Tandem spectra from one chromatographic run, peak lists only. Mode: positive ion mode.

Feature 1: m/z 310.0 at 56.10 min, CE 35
* 309.7;100

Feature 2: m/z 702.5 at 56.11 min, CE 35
* 502.9;100
* 684.8;37

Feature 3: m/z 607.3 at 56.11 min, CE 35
* 607.0;100

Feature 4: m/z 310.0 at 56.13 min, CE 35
* 309.7;100

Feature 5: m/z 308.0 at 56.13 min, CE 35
* 169.9;1
* 248.8;1
* 249.8;1
* 266.8;1
* 270.2;1
* 280.0;1
* 281.9;1
* 287.1;1
* 290.9;1
* 299.0;1
* 307.6;100

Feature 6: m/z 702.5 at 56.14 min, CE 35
* 502.9;100
* 684.8;41

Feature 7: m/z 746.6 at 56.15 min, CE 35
* 546.9;100
* 728.3;5
* 728.9;39

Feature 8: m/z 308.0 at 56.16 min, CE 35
* 115.0;1
* 214.0;1
* 248.8;1
* 261.8;1
* 265.7;1
* 266.8;1
* 271.8;1
* 272.7;1
* 277.8;1
* 280.8;1
* 290.0;1
* 290.8;1
* 307.7;100

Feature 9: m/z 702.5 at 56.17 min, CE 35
* 502.9;100
* 684.8;32

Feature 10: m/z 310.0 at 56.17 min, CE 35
* 208.9;1
* 224.9;1
* 227.9;1
* 264.0;1
* 266.1;1
* 281.8;1
* 288.9;1
* 291.9;1
* 293.2;1
* 307.3;1
* 309.7;100

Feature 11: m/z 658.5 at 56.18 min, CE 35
* 458.9;100
* 640.1;4
* 640.8;40

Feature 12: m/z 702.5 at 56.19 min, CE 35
* 502.9;100
* 684.8;42

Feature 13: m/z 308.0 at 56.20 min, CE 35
* 123.8;1
* 142.8;1
* 172.9;1
* 212.9;1
* 250.0;1
* 262.8;1
* 266.7;1
* 279.9;1
* 280.8;1
* 287.2;1
* 289.2;1
* 290.0;1
* 290.8;1
* 295.7;1
* 298.8;1
* 307.6;100

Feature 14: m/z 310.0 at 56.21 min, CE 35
* 197.8;1
* 211.8;1
* 228.2;1
* 249.9;1
* 251.1;1
* 251.8;1
* 263.7;1
* 264.9;1
* 268.8;1
* 281.8;1
* 283.0;1
* 288.9;1
* 290.8;1
* 291.8;1
* 292.7;1
* 301.1;1
* 309.6;100

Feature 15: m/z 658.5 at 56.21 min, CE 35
* 458.9;100
* 640.7;42

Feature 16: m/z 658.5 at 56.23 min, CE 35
* 458.9;100
* 640.8;41

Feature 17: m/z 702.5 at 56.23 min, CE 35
* 502.9;100
* 684.8;41

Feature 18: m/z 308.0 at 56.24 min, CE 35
* 178.8;1
* 233.8;1
* 263.9;1
* 266.8;1
* 279.8;1
* 284.3;1
* 286.4;1
* 287.3;1
* 290.7;1
* 307.6;100

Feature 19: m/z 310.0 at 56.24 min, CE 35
* 124.1;1
* 211.9;1
* 237.9;1
* 251.8;1
* 267.7;1
* 281.8;1
* 291.1;1
* 292.0;1
* 293.1;1
* 297.7;1
* 301.3;1
* 309.6;100

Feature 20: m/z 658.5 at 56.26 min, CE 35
* 458.9;100
* 640.8;45

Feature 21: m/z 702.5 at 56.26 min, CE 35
* 502.9;100
* 684.8;46

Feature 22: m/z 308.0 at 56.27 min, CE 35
* 248.9;1
* 250.0;1
* 272.8;1
* 279.7;1
* 287.8;1
* 290.1;1
* 291.0;1
* 307.6;100

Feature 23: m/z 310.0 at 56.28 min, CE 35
* 309.7;100

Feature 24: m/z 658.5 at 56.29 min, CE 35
* 458.9;100
* 640.8;40

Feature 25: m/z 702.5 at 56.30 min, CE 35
* 502.9;100
* 684.8;45

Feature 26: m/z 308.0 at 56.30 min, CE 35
* 220.1;46
* 242.8;85
* 267.1;93
* 269.2;23
* 271.8;43
* 278.1;60
* 279.7;89
* 287.3;100
* 306.1;18

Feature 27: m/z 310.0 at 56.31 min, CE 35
* 221.9;1
* 250.8;1
* 263.8;1
* 265.8;1
* 281.8;1
* 282.8;1
* 290.8;1
* 292.7;1
* 309.7;100

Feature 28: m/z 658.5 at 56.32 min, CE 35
* 458.9;100
* 459.9;4
* 640.8;42

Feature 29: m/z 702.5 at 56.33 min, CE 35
* 502.9;100
* 684.2;4
* 684.9;46

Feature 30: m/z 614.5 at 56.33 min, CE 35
* 414.9;100
* 596.7;54

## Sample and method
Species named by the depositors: Solanum lycopersicum
Mass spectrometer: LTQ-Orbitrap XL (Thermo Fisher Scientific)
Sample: organism: Solanum lycopersicum; ecotype: Micro-Tom; dev stage: stage 3 fruit; cultivar: Micro-Tom; tissue: fruit
Study: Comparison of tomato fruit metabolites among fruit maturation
